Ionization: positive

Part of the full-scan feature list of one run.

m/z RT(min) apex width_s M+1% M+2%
245.890 15.56 4.5e1 6 - -
679.698 15.56 4.2e1 6 - -
754.689 15.56 3.8e1 5 - -
587.522 15.57 1.2e2 6 - -
435.368 15.57 9.5e1 7 - -
442.439 15.57 7.4e1 9 - -
657.581 15.57 7.3e1 5 - -
514.538 15.57 6.4e1 8 - -
377.315 15.57 5.3e1 5 - -
694.601 15.57 4.5e1 6 - -
589.547 15.58 1.3e2 7 - -
469.448 15.58 1.1e2 6 - -
489.412 15.58 1.1e2 3 - -
487.387 15.58 1.1e2 15 - -
663.658 15.58 8.2e1 6 - -
661.637 15.58 7.8e1 19 - -
439.404 15.58 7.3e1 5 - -
419.335 15.58 6.6e1 3 - -
665.668 15.58 6.0e1 9 - -
593.287 15.58 3.8e1 6 - -
599.421 15.59 7.7e1 5 - -
703.556 15.59 6.6e1 4 - -
716.561 15.59 5.7e1 7 - -
182.974 15.59 1.6e2 6 - -
438.400 15.59 1.4e2 22 - -
650.646 15.59 1.4e2 4 - -
243.892 15.59 1.2e2 18 - -
676.675 15.59 1.0e2 9 - -
141.992 15.59 1.0e2 4 - -
284.918 15.59 1.0e2 29 - -
609.615 15.59 9.7e1 11 - -
672.635 15.59 8.9e1 7 - -
474.404 15.59 8.4e1 8 - -
647.624 15.59 8.3e1 16 - -
583.592 15.59 7.5e1 6 - -
682.621 15.59 6.5e1 8 - -
351.275 15.59 5.7e1 14 - -
703.690 15.59 4.0e1 4 - -
810.542 15.60 9.3e1 5 43 -
629.574 15.60 7.5e1 4 - -
474.411 15.60 7.2e1 6 - -
653.571 15.60 4.6e1 4 - -
638.653 15.61 1.3e2 10 - -
587.534 15.61 1.2e2 8 - -
595.598 15.61 1.1e2 9 - -
617.427 15.61 1.1e2 7 - -
746.575 15.61 9.1e1 10 - -
663.651 15.61 7.0e1 3 - -
341.291 15.61 4.5e1 3 - -
484.390 15.62 1.8e2 18 - -
556.467 15.62 1.7e2 5 - -
497.489 15.62 1.7e2 12 - -
517.448 15.62 1.1e2 9 - -
640.585 15.62 1.1e2 2 - -
515.435 15.62 1.0e2 19 - -
223.993 15.62 9.9e1 4 - -
601.545 15.62 9.8e1 6 - -
461.387 15.62 8.5e1 24 - -
582.495 15.62 7.2e1 5 - -
528.550 15.62 7.1e1 21 - -
712.632 15.62 6.9e1 5 - -
672.527 15.62 6.5e1 8 - -
704.702 15.62 5.6e1 7 - -
286.913 15.62 5.2e1 24 - -
660.486 15.62 4.7e1 5 - -
717.568 15.62 3.9e1 5 - -
573.516 15.63 1.4e2 6 - -
674.649 15.63 1.2e2 22 - -
512.415 15.63 1.1e2 4 - -
631.589 15.63 9.6e1 5 - -
597.618 15.63 7.0e1 9 - -
714.686 15.63 4.8e1 9 - -
567.459 15.63 4.8e1 4 - -
165.998 15.63 4.7e1 7 - -
628.561 15.64 1.5e2 5 - -
513.524 15.64 9.9e1 12 - -
649.635 15.64 9.8e1 7 - -
698.634 15.64 9.5e1 6 - -
540.442 15.64 7.7e1 9 - -
367.320 15.64 5.1e1 6 - -
648.642 15.64 1.6e2 10 - -
531.470 15.64 1.3e2 7 - -
581.585 15.64 1.2e2 4 - -
473.383 15.64 9.8e1 7 - -
443.353 15.64 8.1e1 5 - -
666.681 15.64 8.1e1 3 - -
415.310 15.64 6.7e1 9 - -
680.593 15.64 5.9e1 6 - -
716.703 15.64 5.3e1 11 - -
420.359 15.64 5.3e1 26 - -
352.305 15.64 5.2e1 10 - -
393.325 15.64 4.9e1 7 - -
730.700 15.64 4.8e1 6 - -
245.887 15.64 4.4e1 6 - -
431.339 15.64 4.4e1 6 - -
511.503 15.65 1.7e2 11 - -
338.347 15.65 1.6e2 12 34 -
438.393 15.65 1.4e2 4 - -
690.664 15.65 1.3e2 7 - -
489.419 15.65 1.1e2 7 - -
633.606 15.65 9.6e1 13 - -
672.646 15.65 9.1e1 3 - -
454.368 15.65 8.8e1 6 - -
485.495 15.65 8.2e1 40 - -
597.610 15.65 7.3e1 4 - -
673.631 15.65 6.8e1 6 - -
740.675 15.65 5.4e1 6 - -
791.587 15.65 4.2e1 6 - -
650.657 15.66 1.4e2 7 45 -
514.443 15.66 9.9e1 14 - -
668.611 15.66 7.7e1 17 - -
555.451 15.66 7.6e1 5 - -
486.408 15.66 7.1e1 3 - -
528.544 15.66 6.7e1 4 - -
418.351 15.66 3.9e1 3 - -
556.477 15.67 1.7e2 6 - -
456.454 15.67 1.1e2 17 - -
747.567 15.67 5.3e1 3 - -
395.349 15.67 4.3e1 6 - -
467.435 15.68 1.3e2 27 - -
543.464 15.68 1.2e2 29 - -
498.400 15.68 1.1e2 14 - -
647.634 15.68 8.4e1 5 - -
702.682 15.68 7.5e1 7 54 -
384.355 15.68 7.5e1 20 - -
353.295 15.68 7.1e1 14 - -
610.518 15.68 6.9e1 9 - -
611.521 15.68 6.7e1 6 - -
432.359 15.68 5.5e1 6 - -
639.669 15.68 4.7e1 5 - -
339.277 15.68 4.4e1 7 - -
392.312 15.68 4.3e1 4 - -
710.658 15.69 4.6e1 3 - -
414.404 15.69 4.3e1 6 - -
458.477 15.69 4.2e1 5 - -
339.274 15.69 4.0e1 4 - -
584.510 15.70 1.6e2 19 - -
567.567 15.70 1.5e2 7 - -
559.502 15.70 1.3e2 38 - -
639.657 15.70 7.3e1 19 - -
513.410 15.70 6.6e1 6 - -
375.268 15.70 4.1e1 5 - -
669.292 15.70 1.8e2 5 48 -
452.421 15.70 1.6e2 13 - -
545.480 15.70 1.4e2 14 - -
656.596 15.70 1.3e2 5 - -
629.566 15.70 1.1e2 5 - -
654.606 15.70 1.0e2 7 - -
474.413 15.70 9.1e1 3 - -
669.590 15.70 7.4e1 9 - -
675.653 15.70 6.6e1 4 - -
349.283 15.70 6.3e1 3 - -
363.281 15.70 6.1e1 5 - -
354.294 15.70 5.3e1 4 - -
668.290 15.70 4.4e1 5 - -
445.339 15.71 1.3e2 14 - -
141.965 15.71 1.1e2 7 - -
453.416 15.71 1.1e2 13 - -
141.991 15.71 9.6e1 2 - -
380.334 15.71 7.8e1 13 - -
712.643 15.71 7.4e1 5 - -
677.680 15.71 7.1e1 14 - -
394.354 15.71 5.7e1 9 - -
529.440 15.72 1.5e2 24 - -
542.456 15.72 1.5e2 8 - -
423.367 15.72 1.3e2 7 - -
601.545 15.72 1.3e2 3 - -
543.468 15.72 1.1e2 4 - -
613.542 15.72 1.1e2 12 - -
688.671 15.72 9.5e1 25 - -
439.395 15.72 9.1e1 4 - -
645.609 15.72 7.9e1 6 - -
426.409 15.72 7.5e1 6 - -
583.601 15.72 6.9e1 9 - -
724.657 15.72 5.7e1 6 - -
455.358 15.72 5.5e1 5 - -
458.469 15.72 4.9e1 12 - -
158.971 15.72 4.3e1 3 - -
653.678 15.72 4.1e1 5 - -
593.581 15.73 1.7e2 21 - -
516.455 15.73 1.6e2 55 - -
476.423 15.73 1.4e2 41 - -
182.970 15.73 1.3e2 9 - -
581.574 15.73 1.3e2 8 - -
186.986 15.73 1.2e2 28 - -
676.667 15.73 1.2e2 22 - -
463.404 15.73 1.1e2 15 - -
698.624 15.73 9.8e1 3 - -
690.683 15.73 9.4e1 8 - -
651.650 15.73 9.0e1 7 - -
455.431 15.73 8.4e1 8 - -
366.324 15.73 7.8e1 7 - -
514.536 15.73 7.2e1 16 - -
528.551 15.73 6.4e1 3 - -
407.342 15.73 6.0e1 13 - -
667.695 15.73 4.2e1 3 - -
417.324 15.73 3.9e1 4 - -
245.887 15.73 3.8e1 6 - -
561.522 15.74 1.8e2 6 - -
624.642 15.74 1.4e2 15 - -
